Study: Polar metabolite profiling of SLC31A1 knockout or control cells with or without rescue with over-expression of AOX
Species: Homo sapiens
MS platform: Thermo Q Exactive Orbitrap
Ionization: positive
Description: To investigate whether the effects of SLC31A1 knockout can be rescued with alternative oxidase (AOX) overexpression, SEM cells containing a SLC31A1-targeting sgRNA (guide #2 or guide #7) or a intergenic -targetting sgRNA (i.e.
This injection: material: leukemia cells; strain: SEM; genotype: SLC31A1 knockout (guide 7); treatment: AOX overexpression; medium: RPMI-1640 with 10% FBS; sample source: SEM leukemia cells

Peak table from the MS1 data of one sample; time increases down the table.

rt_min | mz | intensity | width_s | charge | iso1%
8.61 | 175.072 | 2.2e5 | 13 | - | -
8.61 | 84.044 | 1.8e5 | 6 | - | -
8.61 | 95.060 | 7.7e4 | 6 | - | -
8.61 | 144.138 | 6.6e4 | 25 | - | -
8.63 | 251.124 | 3.4e5 | 15 | - | -
8.63 | 164.067 | 1.8e5 | 37 | - | -
8.63 | 342.092 | 1.0e5 | 33 | - | -
8.66 | 164.091 | 2.5e5 | 24 | - | -
8.66 | 259.107 | 2.1e5 | 15 | - | -
8.66 | 71.073 | 8.4e4 | 9 | - | -
8.66 | 365.070 | 7.7e4 | 15 | - | -
8.68 | 367.037 | 3.5e5 | 15 | - | -
8.68 | 232.101 | 2.2e5 | 13 | - | -
8.68 | 442.127 | 2.0e5 | 6 | - | -
8.68 | 233.065 | 1.9e5 | 21 | - | -
8.68 | 463.088 | 1.5e5 | 24 | - | -
8.68 | 248.096 | 1.4e5 | 16 | - | -
8.68 | 188.103 | 1.4e5 | 18 | - | -
8.68 | 372.057 | 1.3e5 | 6 | - | -
8.68 | 180.087 | 1.0e5 | 19 | - | -
8.68 | 86.096 | 9.2e4 | 9 | - | -
8.68 | 377.070 | 9.0e4 | 28 | - | -
8.68 | 172.133 | 8.1e4 | 43 | - | -
8.68 | 101.060 | 7.6e4 | 33 | - | -
8.68 | 134.081 | 7.6e4 | 15 | - | -
8.71 | 232.043 | 3.6e5 | 21 | - | -
8.71 | 291.069 | 3.4e5 | 25 | - | -
8.71 | 261.059 | 3.3e5 | 18 | - | -
8.71 | 189.196 | 3.2e5 | 34 | - | -
8.71 | 148.004 | 2.4e5 | 18 | - | -
8.71 | 333.064 | 2.2e5 | 24 | - | -
8.71 | 285.058 | 1.7e5 | 30 | - | -
8.71 | 412.098 | 1.7e5 | 13 | - | -
8.71 | 315.069 | 1.7e5 | 21 | - | -
8.71 | 480.115 | 1.5e5 | 22 | - | -
8.71 | 407.128 | 1.4e5 | 15 | - | -
8.71 | 351.073 | 1.4e5 | 18 | - | -
8.71 | 303.069 | 1.3e5 | 39 | - | -
8.71 | 458.086 | 1.3e5 | 28 | - | -
8.71 | 127.039 | 1.2e5 | 16 | - | -
8.71 | 251.113 | 1.2e5 | 46 | - | -
8.71 | 149.064 | 1.0e5 | 22 | - | -
8.71 | 119.045 | 1.0e5 | 24 | - | -
8.71 | 230.078 | 1.0e5 | 12 | - | -
8.71 | 287.076 | 9.9e4 | 24 | - | -
8.71 | 367.101 | 9.7e4 | 9 | - | -
8.71 | 165.080 | 9.2e4 | 24 | - | -
8.71 | 304.084 | 8.8e4 | 19 | - | -
8.71 | 344.096 | 8.4e4 | 13 | - | -
8.71 | 209.044 | 8.2e4 | 16 | - | -
8.71 | 318.081 | 6.7e4 | 7 | - | -
8.71 | 281.106 | 6.7e4 | 19 | - | -
8.73 | 377.118 | 3.7e5 | 18 | - | -
8.73 | 275.077 | 3.7e5 | 16 | - | -
8.73 | 267.118 | 3.0e5 | 40 | - | -
8.73 | 304.066 | 2.9e5 | 37 | - | -
8.73 | 552.101 | 2.5e5 | 12 | - | -
8.73 | 337.094 | 2.2e5 | 31 | - | -
8.73 | 318.092 | 1.9e5 | 18 | - | -
8.73 | 307.065 | 1.8e5 | 21 | - | -
8.73 | 301.066 | 1.4e5 | 13 | - | -
8.73 | 338.085 | 1.4e5 | 28 | - | -
8.73 | 227.055 | 1.3e5 | 24 | - | -
8.73 | 201.051 | 1.3e5 | 12 | - | -
8.73 | 402.113 | 1.2e5 | 34 | - | -
8.73 | 456.070 | 1.1e5 | 27 | - | -
8.73 | 320.097 | 1.1e5 | 33 | - | -
8.73 | 358.084 | 1.0e5 | 19 | - | -
8.73 | 305.086 | 8.5e4 | 10 | - | -
8.73 | 140.034 | 8.4e4 | 57 | - | -
8.73 | 389.069 | 7.9e4 | 16 | - | -
8.73 | 287.087 | 6.7e4 | 9 | - | -
8.73 | 368.118 | 6.3e4 | 24 | - | -
8.76 | 111.055 | 3.2e5 | 16 | - | -
8.76 | 312.092 | 2.1e5 | 39 | - | -
8.76 | 362.107 | 1.9e5 | 40 | - | -
8.76 | 295.102 | 1.8e5 | 36 | - | -
8.76 | 246.061 | 1.5e5 | 37 | - | -
8.76 | 335.015 | 1.4e5 | 15 | - | -
8.76 | 282.081 | 1.3e5 | 16 | - | -
8.76 | 398.128 | 1.3e5 | 103 | - | -
8.76 | 333.106 | 1.3e5 | 27 | - | -
8.76 | 143.049 | 1.3e5 | 15 | - | -
8.76 | 350.107 | 1.2e5 | 52 | - | -
8.76 | 258.054 | 1.2e5 | 42 | - | -
8.76 | 398.032 | 1.1e5 | 6 | - | -
8.76 | 127.021 | 1.1e5 | 9 | - | -
8.76 | 378.102 | 9.9e4 | 28 | - | -
8.76 | 736.096 | 7.7e4 | 7 | - | -
8.76 | 420.317 | 7.4e4 | 42 | - | -
8.78 | 486.071 | 3.3e5 | 18 | - | -
8.78 | 264.071 | 2.6e5 | 16 | - | -
8.78 | 306.081 | 2.2e5 | 36 | - | -
8.78 | 332.097 | 1.9e5 | 16 | - | -
8.78 | 314.108 | 1.7e5 | 28 | - | -
8.78 | 249.061 | 1.7e5 | 21 | - | -
8.78 | 146.045 | 1.5e5 | 37 | - | -
8.78 | 611.081 | 1.4e5 | 13 | - | -
8.78 | 234.061 | 1.4e5 | 36 | - | -
8.78 | 447.111 | 1.1e5 | 39 | - | -
8.78 | 562.103 | 9.7e4 | 12 | - | -
8.78 | 406.097 | 9.7e4 | 7 | - | -
8.78 | 290.087 | 8.2e4 | 15 | - | -
8.78 | 101.017 | 7.8e4 | 13 | - | -
8.80 | 156.029 | 2.4e5 | 18 | - | -
8.80 | 176.055 | 1.5e5 | 34 | - | -
8.80 | 170.045 | 1.4e5 | 33 | - | -
8.80 | 333.102 | 1.1e5 | 19 | - | -
8.80 | 216.050 | 9.7e4 | 9 | - | -
8.80 | 163.133 | 9.5e4 | 66 | - | -
8.80 | 365.106 | 8.9e4 | 58 | - | -
8.80 | 119.082 | 7.6e4 | 16 | - | -
8.83 | 206.066 | 3.7e5 | 16 | - | -
8.83 | 208.082 | 2.9e5 | 30 | - | -
8.83 | 273.072 | 2.6e5 | 21 | - | -
8.83 | 255.017 | 2.1e5 | 18 | - | -
8.83 | 374.129 | 2.0e5 | 12 | - | -
8.83 | 128.034 | 1.9e5 | 21 | - | -
8.83 | 205.082 | 1.8e5 | 27 | - | -
8.83 | 284.097 | 1.7e5 | 40 | - | -
8.83 | 424.108 | 1.5e5 | 42 | - | -
8.83 | 431.078 | 1.3e5 | 39 | - | -
8.83 | 370.096 | 1.2e5 | 12 | - | -
8.83 | 485.073 | 1.2e5 | 31 | - | -
8.83 | 146.980 | 1.1e5 | 53 | - | -
8.83 | 243.050 | 1.1e5 | 31 | - | -
8.83 | 491.100 | 9.9e4 | 6 | - | -
8.83 | 155.034 | 9.8e4 | 28 | - | -
8.83 | 159.029 | 9.5e4 | 9 | - | -
8.83 | 429.123 | 8.6e4 | 28 | - | -
8.85 | 324.091 | 3.5e5 | 42 | - | -
8.85 | 416.067 | 2.9e5 | 33 | - | -
8.85 | 95.013 | 2.9e5 | 19 | - | -
8.85 | 237.006 | 2.5e5 | 18 | - | -
8.85 | 373.036 | 2.2e5 | 15 | - | -
8.85 | 181.097 | 2.0e5 | 36 | - | -
8.85 | 320.108 | 1.9e5 | 45 | - | -
8.85 | 435.019 | 1.9e5 | 18 | - | -
8.85 | 98.984 | 1.7e5 | 7 | - | -
8.85 | 404.128 | 1.7e5 | 94 | - | -
8.85 | 430.063 | 1.6e5 | 19 | - | -
8.85 | 248.035 | 1.5e5 | 18 | - | -
8.85 | 113.023 | 1.4e5 | 28 | - | -
8.85 | 396.112 | 1.4e5 | 45 | - | -
8.85 | 450.104 | 1.1e5 | 15 | - | -
8.85 | 359.058 | 1.1e5 | 16 | - | -
8.85 | 289.103 | 1.0e5 | 10 | - | -
8.85 | 351.055 | 9.6e4 | 16 | - | -
8.85 | 329.086 | 8.9e4 | 21 | - | -
8.85 | 187.071 | 8.5e4 | 21 | - | -
8.85 | 182.045 | 7.2e4 | 6 | - | -
8.88 | 375.040 | 3.4e5 | 22 | - | -
8.88 | 218.066 | 2.8e5 | 25 | - | -
8.88 | 130.044 | 2.4e5 | 4 | - | -
8.88 | 423.124 | 1.6e5 | 22 | - | -
8.88 | 387.102 | 1.6e5 | 22 | - | -
8.88 | 97.027 | 1.5e5 | 13 | - | -
8.88 | 373.074 | 1.4e5 | 36 | - | -
8.88 | 329.145 | 1.3e5 | 18 | - | -
8.88 | 154.050 | 1.2e5 | 44 | - | -
8.88 | 375.052 | 1.0e5 | 10 | - | -
8.88 | 255.109 | 9.5e4 | 15 | - | -
8.88 | 158.045 | 9.1e4 | 15 | - | -
8.90 | 532.089 | 3.7e5 | 12 | - | -
8.90 | 144.982 | 3.4e5 | 130 | - | -
8.90 | 394.077 | 3.1e5 | 21 | - | -
8.90 | 405.099 | 2.9e5 | 25 | - | -
8.90 | 147.069 | 2.8e5 | 13 | - | -
8.90 | 72.081 | 2.4e5 | 15 | - | -
8.90 | 276.998 | 2.3e5 | 19 | - | -
8.90 | 246.108 | 2.2e5 | 46 | - | -
8.90 | 274.092 | 2.1e5 | 18 | - | -
8.90 | 292.103 | 2.1e5 | 100 | - | -
8.90 | 112.039 | 1.8e5 | 21 | - | -
8.90 | 370.051 | 1.7e5 | 13 | - | -
8.90 | 531.092 | 1.3e5 | 25 | - | -
8.90 | 98.984 | 1.2e5 | 7 | - | -
8.90 | 394.144 | 1.2e5 | 36 | - | -
8.90 | 308.097 | 1.1e5 | 33 | - | -
8.90 | 311.051 | 1.0e5 | 9 | - | -
8.90 | 474.080 | 9.5e4 | 13 | - | -
8.90 | 393.081 | 9.0e4 | 10 | - | -
8.90 | 401.068 | 8.7e4 | 48 | - | -
8.90 | 267.061 | 8.1e4 | 10 | - | -
8.93 | 147.081 | 3.0e5 | 15 | - | -
8.93 | 403.083 | 1.8e5 | 37 | - | -
8.93 | 337.086 | 1.7e5 | 21 | - | -
8.93 | 399.249 | 1.0e5 | 13 | - | -
8.93 | 331.065 | 1.0e5 | 33 | - | -
8.93 | 366.101 | 9.1e4 | 28 | - | -
8.93 | 250.105 | 7.3e4 | 15 | - | -
8.95 | 428.138 | 2.7e5 | 39 | - | -
8.95 | 339.070 | 2.4e5 | 42 | - | -
8.95 | 446.085 | 2.0e5 | 10 | - | -
8.95 | 327.070 | 1.8e5 | 15 | - | -
8.95 | 122.096 | 1.7e5 | 205 | - | -
8.95 | 270.054 | 1.5e5 | 28 | - | -
8.95 | 743.085 | 1.4e5 | 22 | - | -
8.95 | 398.015 | 1.1e5 | 22 | - | -
8.95 | 693.130 | 1.1e5 | 24 | - | -
